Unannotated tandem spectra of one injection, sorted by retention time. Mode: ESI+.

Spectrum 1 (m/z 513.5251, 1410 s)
MZ 257.2224 INT 1000
MZ 258.2220 INT 566
MZ 256.2319 INT 560

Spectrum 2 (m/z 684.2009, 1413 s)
MZ 341.0175 INT 1000
MZ 359.0286 INT 752
MZ 355.0702 INT 560
MZ 221.0844 INT 451
MZ 149.0449 INT 353
MZ 225.0431 INT 302
MZ 285.0097 INT 228
MZ 429.0884 INT 209
MZ 281.0512 INT 188
MZ 400.9847 INT 165

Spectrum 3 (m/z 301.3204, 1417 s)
MZ 283.3069 INT 1000
MZ 284.2758 INT 337
MZ 227.1629 INT 232
MZ 240.2505 INT 204
MZ 211.1268 INT 151
MZ 242.1263 INT 139
MZ 243.0869 INT 138
MZ 245.2044 INT 133
MZ 273.2393 INT 129
MZ 271.3334 INT 117

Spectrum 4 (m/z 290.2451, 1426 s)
MZ 272.2054 INT 1000
MZ 273.1607 INT 385
MZ 192.2481 INT 112
MZ 178.1599 INT 94
MZ 135.0348 INT 67
MZ 226.9296 INT 54
MZ 149.1251 INT 53
MZ 248.1581 INT 51
MZ 245.2206 INT 50
MZ 174.1224 INT 49

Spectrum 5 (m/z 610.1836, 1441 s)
MZ 355.0699 INT 1000
MZ 221.0842 INT 315
MZ 285.0097 INT 215
MZ 281.0506 INT 177
MZ 299.0620 INT 139
MZ 400.9837 INT 139
MZ 149.0448 INT 134
MZ 239.0948 INT 109
MZ 266.9992 INT 104
MZ 415.0368 INT 81

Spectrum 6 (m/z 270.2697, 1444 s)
MZ 253.1819 INT 1000
MZ 252.0892 INT 321
MZ 235.2013 INT 202
MZ 234.1776 INT 73
MZ 211.2081 INT 45
MZ 151.1496 INT 33
MZ 207.0583 INT 32

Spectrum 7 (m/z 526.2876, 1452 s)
MZ 465.2350 INT 1000
MZ 167.9798 INT 258
MZ 526.2876 INT 204
MZ 483.2457 INT 53
MZ 184.0734 INT 47
MZ 185.9901 INT 41

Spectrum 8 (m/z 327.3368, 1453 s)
MZ 98.9839 INT 1000
MZ 268.2724 INT 225
MZ 174.9919 INT 222
MZ 164.9207 INT 146
MZ 254.1525 INT 99
MZ 125.9123 INT 92
MZ 183.0798 INT 86
MZ 143.1445 INT 78
MZ 232.0365 INT 70

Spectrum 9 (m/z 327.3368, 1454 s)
MZ 251.0021 INT 1000
MZ 309.3159 INT 764
MZ 267.1566 INT 229
MZ 310.3274 INT 223
MZ 174.9499 INT 149
MZ 249.2488 INT 140
MZ 271.2780 INT 132
MZ 209.1411 INT 126
MZ 253.3102 INT 126
MZ 282.2645 INT 106

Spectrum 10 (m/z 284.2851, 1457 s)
MZ 267.2686 INT 1000
MZ 249.2549 INT 500
MZ 266.2812 INT 193
MZ 248.2875 INT 115
MZ 247.2453 INT 48

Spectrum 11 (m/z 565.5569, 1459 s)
MZ 283.2957 INT 1000
MZ 284.2842 INT 519
MZ 282.3049 INT 502

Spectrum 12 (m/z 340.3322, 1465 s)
MZ 267.2559 INT 1000
MZ 322.2616 INT 941
MZ 323.3562 INT 854
MZ 312.3840 INT 665
MZ 298.3586 INT 482
MZ 209.1690 INT 277
MZ 284.3257 INT 226
MZ 203.1377 INT 187
MZ 291.2876 INT 182
MZ 325.1120 INT 167

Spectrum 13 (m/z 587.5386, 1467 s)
MZ 569.7152 INT 1000
MZ 527.4147 INT 536
MZ 306.2078 INT 533
MZ 446.4472 INT 492
MZ 529.4439 INT 447
MZ 447.4314 INT 303
MZ 570.4885 INT 297
MZ 282.3326 INT 266
MZ 370.2863 INT 238
MZ 305.1634 INT 196

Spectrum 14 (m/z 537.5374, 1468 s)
MZ 282.2812 INT 1000
MZ 256.2682 INT 592
MZ 520.2849 INT 167
MZ 519.6626 INT 159
MZ 521.2665 INT 87
MZ 504.2434 INT 76
MZ 477.4736 INT 47
MZ 396.4264 INT 43
MZ 265.2728 INT 39
MZ 505.1664 INT 31

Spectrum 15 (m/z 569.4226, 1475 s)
MZ 288.2531 INT 1000
MZ 551.3324 INT 410
MZ 428.1770 INT 323
MZ 311.3647 INT 307
MZ 509.3652 INT 277
MZ 552.5070 INT 272
MZ 497.3872 INT 116
MZ 282.2418 INT 92
MZ 434.0802 INT 91
MZ 457.3315 INT 88

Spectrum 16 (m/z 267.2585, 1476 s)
MZ 249.2266 INT 1000
MZ 248.2388 INT 509
MZ 247.2376 INT 111
MZ 151.1661 INT 83
MZ 95.0131 INT 82
MZ 98.0450 INT 71
MZ 150.0479 INT 70
MZ 152.0838 INT 66
MZ 165.1402 INT 64
MZ 81.0388 INT 62

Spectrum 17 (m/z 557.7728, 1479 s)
MZ 539.4262 INT 1000
MZ 540.4682 INT 891
MZ 541.5865 INT 441
MZ 549.0247 INT 271
MZ 497.4834 INT 230
MZ 277.1550 INT 218
MZ 483.3886 INT 217
MZ 521.5784 INT 192
MZ 515.5377 INT 174
MZ 460.4161 INT 159

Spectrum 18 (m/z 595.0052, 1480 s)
MZ 346.2082 INT 1000
MZ 313.2358 INT 778
MZ 344.1925 INT 394
MZ 282.2791 INT 319
MZ 263.2368 INT 244
MZ 313.7373 INT 204
MZ 280.2635 INT 161
MZ 245.2265 INT 106
MZ 347.2115 INT 101
MZ 362.2026 INT 100

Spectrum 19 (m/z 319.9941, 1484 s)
MZ 128.9539 INT 1000

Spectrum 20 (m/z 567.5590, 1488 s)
MZ 284.2802 INT 1000
MZ 285.3109 INT 811
MZ 283.2810 INT 798
MZ 282.2923 INT 187
MZ 286.3511 INT 170
MZ 267.3111 INT 42

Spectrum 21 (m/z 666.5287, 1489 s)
MZ 525.8043 INT 1000
MZ 385.2046 INT 628
MZ 384.2575 INT 366
MZ 649.4687 INT 205
MZ 648.5062 INT 146
MZ 526.5237 INT 99
MZ 383.4195 INT 87
MZ 621.3857 INT 72
MZ 542.6439 INT 63
MZ 623.5089 INT 63

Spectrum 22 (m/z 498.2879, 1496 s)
MZ 216.9584 INT 1000
MZ 480.3470 INT 252
MZ 481.4388 INT 116
MZ 304.3357 INT 89
MZ 424.3668 INT 39
MZ 435.3763 INT 33

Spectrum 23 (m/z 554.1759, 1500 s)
MZ 537.4818 INT 1000
MZ 536.4572 INT 165
MZ 283.3147 INT 121
MZ 284.3031 INT 88
MZ 271.3289 INT 59
MZ 535.7775 INT 51
MZ 519.4330 INT 30

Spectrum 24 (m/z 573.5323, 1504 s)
MZ 573.5400 INT 1000
MZ 304.2639 INT 757
MZ 555.4572 INT 677
MZ 556.4227 INT 379
MZ 513.2205 INT 258
MZ 557.4136 INT 190
MZ 292.2244 INT 188
MZ 487.9989 INT 165
MZ 501.9148 INT 149
MZ 564.4456 INT 117

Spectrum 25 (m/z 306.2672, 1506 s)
MZ 289.2775 INT 1000
MZ 288.2151 INT 102
MZ 205.1914 INT 58
MZ 222.2474 INT 39

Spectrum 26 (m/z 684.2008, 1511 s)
MZ 341.0178 INT 1000
MZ 355.0700 INT 969
MZ 429.0885 INT 906
MZ 359.0287 INT 721
MZ 221.0844 INT 467
MZ 225.0431 INT 247
MZ 149.0449 INT 232
MZ 281.0512 INT 214
MZ 239.0952 INT 141
MZ 400.9850 INT 140

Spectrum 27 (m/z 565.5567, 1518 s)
MZ 283.2979 INT 1000
MZ 284.2804 INT 539
MZ 282.3123 INT 510
MZ 266.2618 INT 31

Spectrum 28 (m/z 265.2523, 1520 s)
MZ 248.2467 INT 1000
MZ 247.2473 INT 363
MZ 95.0620 INT 79
MZ 97.0992 INT 70
MZ 149.1054 INT 61
MZ 109.0896 INT 59
MZ 151.0882 INT 59
MZ 111.0642 INT 58
MZ 81.0458 INT 58
MZ 163.1033 INT 57

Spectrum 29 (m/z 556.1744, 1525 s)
MZ 538.6292 INT 1000
MZ 539.5571 INT 611
MZ 513.4205 INT 535
MZ 537.9335 INT 242
MZ 547.6268 INT 151
MZ 521.7098 INT 139
MZ 415.4467 INT 122
MZ 479.5056 INT 121
MZ 407.2572 INT 107
MZ 383.3928 INT 104

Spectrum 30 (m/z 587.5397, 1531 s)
MZ 587.5311 INT 1000
MZ 531.4038 INT 554
MZ 532.3957 INT 243
MZ 569.5047 INT 208
MZ 570.6226 INT 161
MZ 488.5129 INT 104
MZ 527.6340 INT 94
MZ 306.2727 INT 90
MZ 544.2083 INT 76
MZ 501.9049 INT 61

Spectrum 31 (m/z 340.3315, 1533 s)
MZ 269.1992 INT 1000
MZ 322.3481 INT 789
MZ 266.3347 INT 417
MZ 287.2411 INT 321
MZ 280.1777 INT 213
MZ 265.3184 INT 183
MZ 228.1694 INT 179
MZ 248.2172 INT 149
MZ 136.1215 INT 125
MZ 196.2175 INT 116

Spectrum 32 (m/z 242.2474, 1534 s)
MZ 225.2042 INT 1000
MZ 207.1908 INT 384
MZ 224.1184 INT 306
MZ 197.0805 INT 260
MZ 214.2013 INT 183
MZ 184.0584 INT 139
MZ 186.8368 INT 107
MZ 169.1286 INT 104
MZ 145.0047 INT 87
MZ 172.1819 INT 84

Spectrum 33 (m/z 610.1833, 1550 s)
MZ 355.0700 INT 1000
MZ 221.0844 INT 305
MZ 285.0097 INT 206
MZ 281.0514 INT 194
MZ 400.9844 INT 163
MZ 299.0613 INT 144
MZ 149.0446 INT 134
MZ 266.9988 INT 110
MZ 239.0950 INT 107
MZ 415.0367 INT 103

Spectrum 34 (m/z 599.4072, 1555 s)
MZ 219.1743 INT 1000
MZ 220.1777 INT 984
MZ 221.1813 INT 391
MZ 128.9535 INT 101
MZ 544.6685 INT 56
MZ 267.1710 INT 55
MZ 564.0133 INT 53
MZ 259.2019 INT 53
MZ 304.1787 INT 52
MZ 346.7773 INT 52

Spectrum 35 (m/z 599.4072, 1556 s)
MZ 220.1707 INT 1000
MZ 219.1518 INT 941
MZ 582.4484 INT 458
MZ 221.1824 INT 402
MZ 581.6259 INT 122
MZ 526.3088 INT 48
MZ 452.4601 INT 37
MZ 539.2973 INT 34

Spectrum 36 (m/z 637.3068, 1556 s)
MZ 581.2423 INT 1000
MZ 525.1801 INT 476
MZ 393.0864 INT 228
MZ 337.0234 INT 116
MZ 637.3036 INT 80
MZ 469.1172 INT 59
MZ 184.0738 INT 38

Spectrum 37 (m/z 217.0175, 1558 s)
MZ 155.0165 INT 1000
MZ 199.1330 INT 883
MZ 157.0011 INT 781
MZ 173.0657 INT 625
MZ 147.0715 INT 243
MZ 175.0884 INT 214
MZ 189.1349 INT 149
MZ 111.0487 INT 141
MZ 200.1009 INT 97
MZ 129.0234 INT 92

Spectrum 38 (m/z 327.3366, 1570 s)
MZ 250.9706 INT 1000
MZ 309.2744 INT 628
MZ 310.2523 INT 305
MZ 281.2280 INT 123
MZ 174.9149 INT 118
MZ 253.2556 INT 112
MZ 268.2487 INT 87
MZ 282.2935 INT 87
MZ 292.3294 INT 74
MZ 267.2084 INT 68

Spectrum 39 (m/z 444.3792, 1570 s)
MZ 176.9922 INT 1000
MZ 311.2967 INT 244
MZ 128.9537 INT 174
MZ 111.8914 INT 171
MZ 283.2131 INT 170
MZ 170.0546 INT 161
MZ 123.1050 INT 158
MZ 242.0900 INT 153
MZ 157.9346 INT 150
MZ 301.9446 INT 148

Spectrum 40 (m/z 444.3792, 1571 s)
MZ 427.3541 INT 1000
MZ 426.3288 INT 692
MZ 429.1838 INT 665
MZ 177.0352 INT 541
MZ 384.3651 INT 465
MZ 385.4764 INT 297
MZ 381.3134 INT 265
MZ 237.2081 INT 255
MZ 386.3430 INT 252
MZ 283.0657 INT 216

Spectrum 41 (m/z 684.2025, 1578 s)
MZ 341.0175 INT 1000
MZ 359.0286 INT 758
MZ 355.0701 INT 666
MZ 221.0844 INT 464
MZ 429.0880 INT 357
MZ 149.0448 INT 277
MZ 225.0429 INT 259
MZ 285.0098 INT 154
MZ 281.0509 INT 139
MZ 400.9846 INT 137

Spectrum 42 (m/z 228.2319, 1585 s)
MZ 211.1698 INT 1000
MZ 193.1354 INT 924
MZ 175.1096 INT 362
MZ 210.1743 INT 208
MZ 151.1818 INT 33

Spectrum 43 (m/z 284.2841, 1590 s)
MZ 267.2603 INT 1000
MZ 249.2314 INT 419
MZ 266.2231 INT 153
MZ 248.2846 INT 57
MZ 247.2724 INT 47

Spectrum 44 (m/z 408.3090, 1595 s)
MZ 363.3802 INT 1000
MZ 391.3919 INT 256
MZ 390.4364 INT 214
MZ 250.2187 INT 164
MZ 348.2621 INT 124
MZ 221.2020 INT 91
MZ 266.2251 INT 91
MZ 327.3015 INT 48
MZ 406.3675 INT 37
MZ 292.2666 INT 35

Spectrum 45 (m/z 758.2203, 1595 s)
MZ 184.0733 INT 1000
MZ 281.0511 INT 801
MZ 341.0176 INT 560
MZ 149.0448 INT 537
MZ 299.0616 INT 526
MZ 359.0284 INT 487
MZ 415.0364 INT 443
MZ 221.0844 INT 360
MZ 355.0698 INT 320
MZ 225.0428 INT 195

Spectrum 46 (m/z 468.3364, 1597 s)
MZ 296.3225 INT 1000
MZ 294.3155 INT 510
MZ 295.3188 INT 442
MZ 314.3327 INT 336
MZ 312.3261 INT 150
MZ 450.3251 INT 147
MZ 313.3293 INT 123
MZ 468.3349 INT 115
MZ 394.2981 INT 100
MZ 393.2980 INT 42

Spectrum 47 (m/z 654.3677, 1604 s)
MZ 637.3596 INT 1000
MZ 593.2026 INT 280
MZ 636.5664 INT 206
MZ 511.4392 INT 185
MZ 569.2094 INT 164
MZ 316.1753 INT 121
MZ 570.1039 INT 102
MZ 591.4957 INT 91
MZ 596.2705 INT 76
MZ 630.8666 INT 75

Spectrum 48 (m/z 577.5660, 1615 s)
MZ 296.2753 INT 1000
MZ 282.2489 INT 916
MZ 559.5024 INT 51
MZ 265.2398 INT 39
MZ 560.5399 INT 30
MZ 279.2739 INT 30
MZ 568.9984 INT 30

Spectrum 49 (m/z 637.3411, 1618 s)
MZ 353.1879 INT 1000
MZ 637.3421 INT 984
MZ 581.2835 INT 939
MZ 525.2218 INT 227
MZ 165.0312 INT 134
MZ 297.1252 INT 114
MZ 241.0627 INT 71
MZ 581.2073 INT 69
MZ 525.1530 INT 39
MZ 393.0865 INT 32

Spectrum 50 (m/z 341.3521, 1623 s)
MZ 324.9860 INT 1000
MZ 128.9536 INT 823
MZ 325.9859 INT 353
MZ 162.9210 INT 59
MZ 154.0730 INT 58
MZ 111.0178 INT 56
MZ 325.1988 INT 56
MZ 153.8793 INT 54
MZ 105.9925 INT 50

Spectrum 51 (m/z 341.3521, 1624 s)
MZ 323.2197 INT 1000
MZ 325.0435 INT 930
MZ 324.3245 INT 811
MZ 281.1728 INT 442
MZ 326.1298 INT 427
MZ 267.2009 INT 326
MZ 299.3607 INT 227
MZ 271.3136 INT 168
MZ 295.2414 INT 166
MZ 169.1733 INT 154

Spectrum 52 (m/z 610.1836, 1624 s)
MZ 355.0698 INT 1000
MZ 221.0843 INT 297
MZ 285.0096 INT 185
MZ 281.0510 INT 180
MZ 400.9843 INT 145
MZ 149.0447 INT 133
MZ 299.0616 INT 130
MZ 239.0950 INT 104
MZ 266.9984 INT 101
MZ 415.0374 INT 93

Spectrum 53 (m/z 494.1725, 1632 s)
MZ 476.3792 INT 1000
MZ 475.3543 INT 565
MZ 339.2990 INT 189
MZ 408.9720 INT 153
MZ 340.3668 INT 140
MZ 431.3859 INT 131
MZ 448.5483 INT 71
MZ 477.5476 INT 71
MZ 436.1183 INT 70
MZ 451.3568 INT 65

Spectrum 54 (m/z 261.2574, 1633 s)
MZ 149.1655 INT 1000
MZ 135.0457 INT 919
MZ 177.1240 INT 621
MZ 163.1215 INT 620
MZ 205.1488 INT 543
MZ 191.1512 INT 503
MZ 121.0423 INT 366
MZ 179.1568 INT 275
MZ 165.1297 INT 256
MZ 137.0866 INT 218

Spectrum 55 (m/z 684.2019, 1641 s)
MZ 341.0175 INT 1000
MZ 359.0286 INT 755
MZ 221.0844 INT 478
MZ 149.0448 INT 424
MZ 225.0431 INT 354
MZ 355.0699 INT 326
MZ 285.0097 INT 299
MZ 281.0513 INT 211
MZ 266.9990 INT 183
MZ 400.9838 INT 171

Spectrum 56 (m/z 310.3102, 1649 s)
MZ 293.2517 INT 1000
MZ 292.3409 INT 526
MZ 247.2100 INT 505
MZ 265.1981 INT 482
MZ 254.3074 INT 347
MZ 275.3446 INT 334
MZ 184.1245 INT 240
MZ 142.1271 INT 203
MZ 156.0831 INT 192
MZ 198.1420 INT 182

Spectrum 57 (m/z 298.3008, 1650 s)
MZ 281.2526 INT 1000
MZ 263.2426 INT 479
MZ 280.2462 INT 93
MZ 261.2489 INT 57
MZ 242.2899 INT 30

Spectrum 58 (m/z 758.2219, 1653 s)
MZ 184.0733 INT 1000
MZ 281.0509 INT 702
MZ 299.0615 INT 556
MZ 341.0176 INT 443
MZ 149.0448 INT 414
MZ 415.0367 INT 391
MZ 359.0281 INT 361
MZ 355.0697 INT 313
MZ 221.0842 INT 306
MZ 225.0429 INT 216

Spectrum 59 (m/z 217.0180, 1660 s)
MZ 199.1526 INT 1000
MZ 155.0138 INT 970
MZ 173.0454 INT 878
MZ 157.1160 INT 466
MZ 128.9697 INT 212
MZ 175.1348 INT 159
MZ 133.0997 INT 117
MZ 158.0266 INT 101
MZ 189.1225 INT 76
MZ 170.1686 INT 72

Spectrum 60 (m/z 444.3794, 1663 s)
MZ 429.2065 INT 1000
MZ 426.4152 INT 783
MZ 311.3204 INT 438
MZ 427.4885 INT 387
MZ 359.0866 INT 380
MZ 400.4319 INT 230
MZ 312.2872 INT 173
MZ 392.9187 INT 157
MZ 341.1428 INT 153
MZ 386.1982 INT 130

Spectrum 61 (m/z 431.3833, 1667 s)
MZ 98.9839 INT 1000
MZ 208.9530 INT 426
MZ 343.0150 INT 253
MZ 361.0255 INT 190
MZ 210.9504 INT 154
MZ 312.2990 INT 110
MZ 128.9535 INT 93
MZ 320.9195 INT 55
MZ 149.0444 INT 38
MZ 359.0280 INT 37

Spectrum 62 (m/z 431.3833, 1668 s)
MZ 244.0779 INT 1000
MZ 228.0853 INT 561
MZ 320.8826 INT 521
MZ 343.0232 INT 381
MZ 318.8511 INT 353
MZ 173.1158 INT 256
MZ 413.4362 INT 202
MZ 209.1572 INT 195
MZ 163.1408 INT 111
MZ 211.1105 INT 96

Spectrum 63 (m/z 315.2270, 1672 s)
MZ 315.2268 INT 1000
MZ 297.3344 INT 309
MZ 296.3311 INT 74
MZ 117.0697 INT 17
MZ 257.8880 INT 16

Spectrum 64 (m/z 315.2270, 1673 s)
MZ 297.3230 INT 1000
MZ 298.2056 INT 63
MZ 117.0903 INT 49

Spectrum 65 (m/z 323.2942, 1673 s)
MZ 113.0595 INT 1000
MZ 123.1166 INT 926
MZ 137.1323 INT 759
MZ 323.2903 INT 701
MZ 109.1009 INT 700
MZ 151.1480 INT 604
MZ 95.0852 INT 542
MZ 123.0803 INT 469
MZ 305.2832 INT 462
MZ 137.0963 INT 444

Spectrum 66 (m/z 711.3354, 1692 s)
MZ 653.5091 INT 1000
MZ 693.7621 INT 343
MZ 626.1638 INT 279
MZ 692.6124 INT 254
MZ 651.6049 INT 188
MZ 425.4133 INT 170
MZ 678.6000 INT 152
MZ 694.5427 INT 148
MZ 369.3930 INT 135
MZ 621.5955 INT 129

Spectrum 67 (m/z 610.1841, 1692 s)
MZ 355.0697 INT 1000
MZ 285.0094 INT 794
MZ 221.0844 INT 685
MZ 281.0510 INT 522
MZ 149.0448 INT 454
MZ 400.9844 INT 431
MZ 266.9988 INT 404
MZ 299.0616 INT 383
MZ 239.0945 INT 190
MZ 418.9936 INT 120

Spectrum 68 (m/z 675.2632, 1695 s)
MZ 407.1486 INT 1000
MZ 408.1894 INT 173
MZ 657.5876 INT 46

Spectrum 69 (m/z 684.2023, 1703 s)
MZ 341.0179 INT 1000
MZ 359.0289 INT 680
MZ 355.0703 INT 636
MZ 221.0846 INT 458
MZ 429.0885 INT 405
MZ 149.0448 INT 271
MZ 225.0431 INT 248
MZ 285.0099 INT 172
MZ 281.0515 INT 165
MZ 400.9847 INT 146

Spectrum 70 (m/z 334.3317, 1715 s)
MZ 317.3568 INT 1000
MZ 299.2299 INT 249
MZ 316.3603 INT 141
MZ 278.2520 INT 70
MZ 141.9974 INT 65
MZ 184.1245 INT 63
MZ 233.2762 INT 60
MZ 219.2480 INT 55
MZ 149.0496 INT 55
MZ 212.1995 INT 53

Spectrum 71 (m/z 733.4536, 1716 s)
MZ 184.0971 INT 1000
MZ 716.5538 INT 334
MZ 673.4410 INT 231
MZ 715.7570 INT 206
MZ 649.2471 INT 189
MZ 698.2803 INT 188
MZ 714.9495 INT 169
MZ 509.3231 INT 152
MZ 648.3361 INT 140
MZ 724.5577 INT 131

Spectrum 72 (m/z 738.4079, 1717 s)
MZ 738.4082 INT 1000
MZ 548.2734 INT 946
MZ 213.1252 INT 543
MZ 191.1431 INT 159
MZ 530.2634 INT 41
MZ 135.0805 INT 37
MZ 532.2785 INT 34

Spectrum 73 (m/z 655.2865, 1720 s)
MZ 599.3633 INT 1000
MZ 638.4457 INT 255
MZ 637.5853 INT 205
MZ 598.3157 INT 170
MZ 543.2200 INT 103
MZ 597.5261 INT 95
MZ 595.4667 INT 86
MZ 535.3350 INT 62
MZ 636.8220 INT 58
MZ 387.2823 INT 58

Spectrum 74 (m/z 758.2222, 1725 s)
MZ 184.0734 INT 1000
MZ 281.0513 INT 552
MZ 299.0619 INT 447
MZ 341.0176 INT 371
MZ 149.0449 INT 354
MZ 415.0367 INT 312
MZ 359.0287 INT 290
MZ 221.0844 INT 275
MZ 355.0701 INT 246
MZ 225.0431 INT 149

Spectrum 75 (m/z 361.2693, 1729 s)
MZ 361.2639 INT 1000
MZ 305.0620 INT 127
MZ 343.2885 INT 103
MZ 306.1895 INT 41
MZ 344.2527 INT 34
MZ 301.1292 INT 27
MZ 359.2512 INT 26
MZ 317.1458 INT 24
MZ 259.1465 INT 24
MZ 303.1291 INT 23

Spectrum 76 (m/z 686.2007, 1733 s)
MZ 343.0154 INT 1000
MZ 341.0175 INT 920
MZ 361.0258 INT 832
MZ 355.0699 INT 642
MZ 221.0845 INT 637
MZ 357.0681 INT 621
MZ 359.0291 INT 603
MZ 149.0448 INT 556
MZ 431.0878 INT 492
MZ 360.0287 INT 454

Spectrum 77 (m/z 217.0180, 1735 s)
MZ 155.0689 INT 1000
MZ 173.0764 INT 966
MZ 199.1360 INT 801
MZ 157.0878 INT 731
MZ 111.1023 INT 168
MZ 158.0756 INT 110
MZ 129.0452 INT 107
MZ 189.1981 INT 96
MZ 158.9243 INT 77
MZ 185.0638 INT 71

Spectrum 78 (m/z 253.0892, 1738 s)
MZ 235.2475 INT 1000
MZ 211.0765 INT 437
MZ 195.0926 INT 163
MZ 193.0288 INT 157
MZ 236.1552 INT 117
MZ 217.1715 INT 114
MZ 128.9233 INT 79
MZ 137.1592 INT 76
MZ 207.1859 INT 73
MZ 179.0956 INT 66

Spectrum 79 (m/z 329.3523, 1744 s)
MZ 98.9840 INT 1000
MZ 226.8859 INT 234
MZ 128.9539 INT 192
MZ 195.0359 INT 134
MZ 113.9861 INT 75
MZ 186.9125 INT 75
MZ 164.9201 INT 70
MZ 113.9909 INT 67
MZ 163.0289 INT 66
MZ 94.9411 INT 56

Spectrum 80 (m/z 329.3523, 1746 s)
MZ 252.8945 INT 1000
MZ 251.0142 INT 669
MZ 311.3123 INT 556
MZ 175.0539 INT 253
MZ 312.3207 INT 236
MZ 273.2065 INT 145
MZ 255.1826 INT 144
MZ 269.0785 INT 138
MZ 182.9967 INT 84
MZ 253.9688 INT 81

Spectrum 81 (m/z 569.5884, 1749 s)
MZ 285.2982 INT 1000
MZ 284.2947 INT 569
MZ 286.3014 INT 564
MZ 128.9539 INT 40

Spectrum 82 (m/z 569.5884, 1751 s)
MZ 285.3148 INT 1000
MZ 286.3119 INT 546
MZ 284.3139 INT 507

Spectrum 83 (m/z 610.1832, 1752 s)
MZ 355.0702 INT 1000
MZ 221.0845 INT 328
MZ 285.0098 INT 223
MZ 281.0512 INT 193
MZ 149.0450 INT 147
MZ 400.9848 INT 142
MZ 299.0617 INT 139
MZ 415.0370 INT 129
MZ 266.9990 INT 116
MZ 239.0950 INT 89

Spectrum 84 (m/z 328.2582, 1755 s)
MZ 300.3600 INT 1000
MZ 310.3036 INT 785
MZ 253.0149 INT 431
MZ 311.1773 INT 251
MZ 251.0367 INT 248
MZ 298.2770 INT 96
MZ 209.0513 INT 82
MZ 283.2008 INT 80
MZ 269.1658 INT 78
MZ 197.1562 INT 52

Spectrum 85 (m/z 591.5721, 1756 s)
MZ 307.3001 INT 1000
MZ 308.3140 INT 791
MZ 573.6188 INT 602
MZ 574.6025 INT 581
MZ 531.4269 INT 227
MZ 555.5441 INT 154
MZ 547.6071 INT 142
MZ 576.7084 INT 141
MZ 534.4861 INT 136
MZ 515.5876 INT 132

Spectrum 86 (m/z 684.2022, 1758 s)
MZ 341.0178 INT 1000
MZ 355.0703 INT 883
MZ 429.0887 INT 853
MZ 359.0288 INT 796
MZ 221.0846 INT 489
MZ 225.0432 INT 224
MZ 149.0451 INT 174
MZ 281.0512 INT 170
MZ 239.0950 INT 149
MZ 299.0622 INT 112

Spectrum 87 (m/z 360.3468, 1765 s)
MZ 343.3738 INT 1000
MZ 342.3656 INT 875
MZ 115.0175 INT 380
MZ 278.1135 INT 270
MZ 274.8511 INT 266
MZ 305.1157 INT 180
MZ 315.3516 INT 140
MZ 275.9137 INT 138
MZ 272.1634 INT 130
MZ 328.0152 INT 129

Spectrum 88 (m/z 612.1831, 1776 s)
MZ 357.0677 INT 1000
MZ 355.0701 INT 591
MZ 356.0709 INT 370
MZ 312.2978 INT 325
MZ 221.0843 INT 213
MZ 311.2937 INT 202
MZ 417.0343 INT 124
MZ 281.0521 INT 109
MZ 149.0454 INT 104
MZ 402.9861 INT 104

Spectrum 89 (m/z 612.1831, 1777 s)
MZ 357.0326 INT 1000
MZ 355.0086 INT 583
MZ 356.0687 INT 423
MZ 594.4921 INT 333
MZ 595.4159 INT 309
MZ 281.3311 INT 98
MZ 593.3586 INT 69
MZ 371.1167 INT 63
MZ 312.3116 INT 60
MZ 579.2559 INT 59

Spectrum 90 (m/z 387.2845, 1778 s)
MZ 369.3467 INT 1000
MZ 247.0562 INT 256
MZ 385.3483 INT 205
MZ 370.4067 INT 202
MZ 329.3387 INT 169
MZ 221.1989 INT 161
MZ 378.2520 INT 147
MZ 267.2422 INT 122
MZ 303.1620 INT 117
MZ 301.2970 INT 116

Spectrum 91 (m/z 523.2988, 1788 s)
MZ 401.2183 INT 1000
MZ 325.1547 INT 518
MZ 116.9863 INT 154
MZ 221.0836 INT 106
MZ 193.0705 INT 104
MZ 505.3031 INT 99
MZ 309.1578 INT 86
MZ 400.3262 INT 42

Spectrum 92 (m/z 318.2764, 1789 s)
MZ 301.1974 INT 1000
MZ 300.2994 INT 484
MZ 209.0069 INT 270
MZ 175.1673 INT 253
MZ 233.0948 INT 174
MZ 263.0637 INT 167
MZ 256.1880 INT 161
MZ 230.0630 INT 137
MZ 258.2126 INT 134
MZ 261.1638 INT 128

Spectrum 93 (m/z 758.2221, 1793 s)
MZ 184.0733 INT 1000
MZ 281.0511 INT 685
MZ 341.0173 INT 491
MZ 299.0614 INT 481
MZ 149.0448 INT 449
MZ 415.0365 INT 388
MZ 359.0287 INT 356
MZ 221.0843 INT 299
MZ 355.0701 INT 292
MZ 225.0434 INT 202

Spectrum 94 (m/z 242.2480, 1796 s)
MZ 242.2497 INT 1000
MZ 225.2499 INT 116
MZ 200.2481 INT 54
MZ 183.0704 INT 35
MZ 182.2028 INT 32
MZ 156.0418 INT 25
MZ 198.2256 INT 22
MZ 184.0642 INT 19
MZ 154.1933 INT 17
MZ 165.1364 INT 17

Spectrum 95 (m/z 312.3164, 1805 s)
MZ 295.2790 INT 1000
MZ 277.2630 INT 517
MZ 294.3166 INT 84
MZ 242.2952 INT 44
MZ 275.2313 INT 42

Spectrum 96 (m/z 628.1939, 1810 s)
MZ 371.1906 INT 1000
MZ 611.4212 INT 572
MZ 593.2472 INT 475
MZ 610.7219 INT 464
MZ 223.0613 INT 428
MZ 445.2837 INT 416
MZ 609.6272 INT 189
MZ 297.1907 INT 171
MZ 355.1915 INT 151
MZ 546.5646 INT 110

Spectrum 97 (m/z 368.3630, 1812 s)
MZ 340.4221 INT 1000
MZ 350.3892 INT 503
MZ 351.2784 INT 234
MZ 281.1634 INT 151
MZ 295.3026 INT 149
MZ 309.0783 INT 132
MZ 341.3697 INT 117
MZ 287.0058 INT 85
MZ 327.1686 INT 82
MZ 308.3488 INT 79

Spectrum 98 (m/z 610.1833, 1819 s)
MZ 355.0701 INT 1000
MZ 221.0845 INT 324
MZ 285.0099 INT 219
MZ 281.0512 INT 207
MZ 400.9843 INT 150
MZ 149.0449 INT 148
MZ 299.0619 INT 135
MZ 415.0362 INT 105
MZ 266.9990 INT 101
MZ 239.0955 INT 97

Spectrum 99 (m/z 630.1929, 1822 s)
MZ 612.5345 INT 1000
MZ 613.5599 INT 806
MZ 373.1971 INT 368
MZ 595.2152 INT 347
MZ 545.1746 INT 302
MZ 525.6041 INT 235
MZ 571.4431 INT 231
MZ 517.5064 INT 203
MZ 532.0419 INT 194
MZ 372.2591 INT 182

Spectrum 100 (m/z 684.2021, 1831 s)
MZ 341.0174 INT 1000
MZ 359.0283 INT 722
MZ 221.0842 INT 511
MZ 149.0448 INT 430
MZ 225.0428 INT 347
MZ 355.0701 INT 333
MZ 285.0097 INT 332
MZ 400.9842 INT 198
MZ 281.0510 INT 188
MZ 266.9991 INT 166

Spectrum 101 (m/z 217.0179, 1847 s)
MZ 199.1165 INT 1000
MZ 155.0335 INT 764
MZ 157.0891 INT 663
MZ 173.0619 INT 650
MZ 155.8340 INT 86
MZ 175.0874 INT 68
MZ 158.0645 INT 63
MZ 143.0783 INT 62
MZ 111.1099 INT 62
MZ 176.0610 INT 54

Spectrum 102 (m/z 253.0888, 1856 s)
MZ 235.2058 INT 1000
MZ 211.0607 INT 426
MZ 193.1669 INT 246
MZ 217.2565 INT 246
MZ 195.0667 INT 200
MZ 236.2662 INT 112
MZ 169.0739 INT 82
MZ 165.1259 INT 69
MZ 197.1090 INT 68
MZ 81.0673 INT 63

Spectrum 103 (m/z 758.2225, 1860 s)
MZ 184.0733 INT 1000
MZ 281.0511 INT 628
MZ 149.0448 INT 478
MZ 341.0176 INT 468
MZ 299.0614 INT 455
MZ 415.0372 INT 364
MZ 359.0284 INT 362
MZ 221.0842 INT 337
MZ 355.0705 INT 327
MZ 225.0430 INT 198

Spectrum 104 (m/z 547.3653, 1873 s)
MZ 529.5175 INT 1000
MZ 530.4666 INT 694
MZ 489.3265 INT 263
MZ 487.3472 INT 262
MZ 262.9272 INT 226
MZ 509.2115 INT 226
MZ 461.4298 INT 182
MZ 528.5262 INT 158
MZ 503.3123 INT 150
MZ 501.5473 INT 144

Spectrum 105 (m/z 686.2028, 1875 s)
MZ 341.0177 INT 1000
MZ 343.0147 INT 946
MZ 221.0843 INT 812
MZ 361.0264 INT 740
MZ 357.0673 INT 663
MZ 359.0285 INT 608
MZ 355.0701 INT 593
MZ 431.0859 INT 518
MZ 342.0176 INT 500
MZ 149.0449 INT 459

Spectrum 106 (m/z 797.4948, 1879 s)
MZ 513.3249 INT 1000
MZ 737.6833 INT 757
MZ 738.7566 INT 745
MZ 491.3398 INT 683
MZ 779.5728 INT 355
MZ 471.1887 INT 183
MZ 613.6238 INT 153
MZ 754.9512 INT 100
MZ 647.8993 INT 100
MZ 644.7169 INT 99

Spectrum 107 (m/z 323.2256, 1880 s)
MZ 323.2254 INT 1000
MZ 264.9860 INT 11
MZ 109.1008 INT 10
MZ 95.0853 INT 10
MZ 137.1326 INT 8
MZ 123.1154 INT 7
MZ 121.0154 INT 6
MZ 236.0109 INT 6
MZ 186.0177 INT 5

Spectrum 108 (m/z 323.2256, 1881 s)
MZ 305.1922 INT 1000
MZ 306.2605 INT 458
MZ 287.3215 INT 179
MZ 263.1762 INT 165
MZ 261.2036 INT 125
MZ 265.1541 INT 112
MZ 123.1338 INT 102
MZ 191.0419 INT 83
MZ 167.1937 INT 81
MZ 139.1790 INT 70

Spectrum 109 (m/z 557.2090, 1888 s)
MZ 540.0974 INT 1000
MZ 472.2795 INT 109
MZ 340.0684 INT 94
MZ 183.1375 INT 86
MZ 538.9276 INT 55
MZ 497.2812 INT 34

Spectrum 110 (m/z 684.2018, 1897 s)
MZ 341.0177 INT 1000
MZ 359.0287 INT 799
MZ 355.0703 INT 706
MZ 221.0845 INT 472
MZ 429.0884 INT 426
MZ 149.0449 INT 280
MZ 225.0432 INT 271
MZ 285.0099 INT 197
MZ 281.0514 INT 191
MZ 239.0950 INT 163

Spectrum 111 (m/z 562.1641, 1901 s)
MZ 361.3315 INT 1000
MZ 517.5052 INT 753
MZ 544.5774 INT 718
MZ 516.5423 INT 342
MZ 501.5340 INT 254
MZ 543.5635 INT 221
MZ 502.6540 INT 175
MZ 545.5064 INT 165
MZ 428.2992 INT 123
MZ 526.6234 INT 120

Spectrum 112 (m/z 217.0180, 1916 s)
MZ 199.0766 INT 1000
MZ 173.0604 INT 758
MZ 157.0184 INT 745
MZ 155.0730 INT 654
MZ 129.1180 INT 139
MZ 146.9707 INT 123
MZ 130.0288 INT 105
MZ 175.1015 INT 100
MZ 188.9798 INT 94
MZ 159.0746 INT 82

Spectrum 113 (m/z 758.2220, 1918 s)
MZ 184.0734 INT 1000
MZ 281.0513 INT 718
MZ 299.0616 INT 539
MZ 341.0175 INT 508
MZ 149.0449 INT 414
MZ 415.0373 INT 411
MZ 359.0285 INT 363
MZ 221.0846 INT 360
MZ 355.0705 INT 339
MZ 225.0430 INT 231

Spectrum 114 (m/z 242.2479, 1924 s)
MZ 225.2526 INT 1000
MZ 224.1326 INT 703
MZ 207.2174 INT 247
MZ 170.0507 INT 196
MZ 199.0840 INT 190
MZ 142.1759 INT 177
MZ 183.9580 INT 143
MZ 110.0857 INT 137
MZ 182.9268 INT 109
MZ 104.0484 INT 93

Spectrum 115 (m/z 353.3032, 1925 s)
MZ 335.2923 INT 1000
MZ 293.2097 INT 152
MZ 163.1641 INT 127
MZ 336.1850 INT 100
MZ 83.0767 INT 90
MZ 199.1534 INT 87
MZ 309.2464 INT 83
MZ 268.9734 INT 80
MZ 295.1860 INT 79
MZ 275.2675 INT 70

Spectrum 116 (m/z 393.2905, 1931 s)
MZ 281.1016 INT 1000
MZ 148.9013 INT 914
MZ 280.1315 INT 745
MZ 149.9072 INT 711
MZ 150.9227 INT 444
MZ 375.3982 INT 385
MZ 113.0235 INT 316
MZ 114.0399 INT 219
MZ 279.2783 INT 200
MZ 169.0015 INT 146

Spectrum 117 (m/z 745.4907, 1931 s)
MZ 184.0733 INT 1000
MZ 219.1740 INT 793
MZ 193.1012 INT 133
MZ 117.0696 INT 118
MZ 192.1778 INT 81
MZ 278.8243 INT 80
MZ 670.0198 INT 65
MZ 712.9027 INT 64
MZ 354.2364 INT 62
MZ 680.5389 INT 62

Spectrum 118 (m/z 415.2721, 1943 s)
MZ 415.2719 INT 1000
MZ 302.1444 INT 408
MZ 303.1468 INT 171
MZ 301.1409 INT 153
MZ 189.0159 INT 72
MZ 190.0193 INT 63
MZ 171.0054 INT 39
MZ 172.0085 INT 26
MZ 191.0197 INT 22

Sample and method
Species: Homo sapiens
Instrument: LTQ Orbitrap Velos
Method: lipidomics, positive mode
Material: Calu-3 2B4 cells
Treatment: MERS-CoV expressing RFP infection
Time: 3 hours
Study: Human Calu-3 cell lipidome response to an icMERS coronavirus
